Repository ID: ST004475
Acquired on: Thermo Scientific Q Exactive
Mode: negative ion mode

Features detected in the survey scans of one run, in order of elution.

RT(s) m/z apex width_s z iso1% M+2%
751 179.038 2.4e5 76 - - -
752 105.955 4.5e4 11 - - -
752 177.077 4.1e4 179 - - -
752 136.863 3.0e4 5 - - -
752 217.108 3.0e4 7 - - -
752 156.999 8.1e4 8 - - -
753 218.006 8.4e4 42 - - -
754 233.103 5.0e4 345 - - -
754 200.955 3.2e4 123 - - -
754 140.964 2.1e5 8 - - -
755 234.976 7.0e4 101 - - -
755 289.129 3.0e4 171 - - -
756 140.963 1.8e5 6 - - -
757 96.939 6.4e4 14 - - -
760 174.992 1.8e5 116 - - -
761 260.976 1.1e5 295 - - -
762 156.998 7.6e4 7 - - -
765 140.963 2.2e5 5 - - -
765 223.020 1.7e5 155 - - -
765 143.991 6.6e4 96 - - -
765 136.863 4.1e4 17 - - -
765 92.034 3.9e4 9 - - -
765 263.012 3.0e4 10 - - -
765 282.958 1.0e5 98 - - -
765 299.006 3.4e4 38 - - -
765 303.233 3.0e4 3 - - -
766 202.026 5.2e4 38 - - -
766 121.073 2.9e4 8 - - -
767 156.998 8.1e4 4 - - -
767 132.982 3.8e4 37 - - -
768 161.045 1.1e5 44 - - -
768 364.961 3.1e4 43 - - -
768 204.971 6.0e4 91 - - -
769 181.009 8.0e4 100 - - -
769 246.981 5.9e4 78 - - -
769 205.072 5.5e4 45 - - -
769 217.836 3.8e4 34 - - -
770 141.071 1.8e5 11 - - -
770 131.035 9.6e4 141 - - -
770 115.004 6.9e4 32 - - -
